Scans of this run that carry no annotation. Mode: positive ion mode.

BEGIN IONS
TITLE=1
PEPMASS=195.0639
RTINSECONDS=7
70.022 3
72.895 3
83.020 7
98.023 3
109.004 4
110.036 32
123.010 17
132.927 7
138.035 100
139.037 4
142.923 3
150.940 8
154.045 4
195.063 23
END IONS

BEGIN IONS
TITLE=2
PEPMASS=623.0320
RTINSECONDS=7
289.928 8
331.941 13
351.948 9
393.962 24
413.969 15
415.965 16
455.981 22
457.977 7
475.988 25
477.984 40
540.004 100
541.005 10
558.015 35
623.032 84
END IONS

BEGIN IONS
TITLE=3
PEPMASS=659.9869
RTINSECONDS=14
104.956 7
175.094 10
186.971 14
191.052 44
200.017 14
207.028 9
219.062 100
220.064 10
235.038 11
254.965 7
268.981 21
350.907 8
387.165 8
415.167 9
END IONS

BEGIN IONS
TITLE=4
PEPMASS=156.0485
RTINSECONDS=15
70.022 10
81.005 19
82.013 26
83.020 55
84.040 9
91.015 6
93.006 61
95.023 14
110.036 100
END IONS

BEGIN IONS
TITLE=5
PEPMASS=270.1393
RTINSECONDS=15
86.021 6
98.023 7
120.047 6
123.022 2
141.036 25
164.091 3
165.075 25
166.078 2
170.042 2
183.088 19
210.102 9
211.086 100
212.089 8
270.139 10
END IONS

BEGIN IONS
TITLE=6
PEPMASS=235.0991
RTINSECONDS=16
70.022 5
82.012 8
83.021 6
93.006 7
110.036 100
111.039 4
121.007 5
154.046 6
155.052 5
162.075 16
166.034 4
207.101 6
217.087 7
235.099 41
END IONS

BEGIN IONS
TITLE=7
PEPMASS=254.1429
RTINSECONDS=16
70.022 4
98.023 16
98.938 6
110.036 11
122.063 3
125.038 24
166.107 3
167.091 40
169.106 4
194.105 9
195.089 100
196.093 8
197.104 6
254.143 7
END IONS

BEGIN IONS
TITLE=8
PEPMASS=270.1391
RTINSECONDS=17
86.021 6
98.023 7
110.036 6
120.047 6
123.022 2
141.035 24
164.091 3
165.075 24
166.078 2
183.088 19
210.101 9
211.086 100
212.089 8
270.139 10
END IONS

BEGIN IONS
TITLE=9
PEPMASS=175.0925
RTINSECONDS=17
70.022 100
71.025 5
72.038 6
84.040 4
94.971 7
98.023 4
98.938 10
100.967 3
103.978 4
116.036 10
116.953 4
130.065 19
158.065 4
175.092 4
END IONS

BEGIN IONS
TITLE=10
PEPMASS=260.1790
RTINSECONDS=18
84.041 100
85.045 5
86.057 19
119.016 5
123.011 8
129.070 14
130.054 46
136.045 19
147.014 4
147.083 19
155.053 8
165.027 7
182.057 3
185.067 3
END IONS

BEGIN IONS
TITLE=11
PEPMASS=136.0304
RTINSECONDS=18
91.986 22
94.002 6
109.016 5
119.001 100
120.004 5
136.031 40
END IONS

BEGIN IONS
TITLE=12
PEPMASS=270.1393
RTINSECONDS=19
86.020 5
98.023 6
110.036 14
120.047 6
136.031 5
141.035 23
156.048 2
164.091 2
165.075 23
183.088 18
210.101 9
211.086 100
212.088 8
270.139 10
END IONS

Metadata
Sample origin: Paenibacillus
Acquired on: impact HD
Preparation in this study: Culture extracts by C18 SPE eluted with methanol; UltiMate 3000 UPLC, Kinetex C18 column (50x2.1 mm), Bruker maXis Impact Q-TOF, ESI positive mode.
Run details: material: bacterial culture extract; medium: Nutrient Broth; time: 96 h
Study: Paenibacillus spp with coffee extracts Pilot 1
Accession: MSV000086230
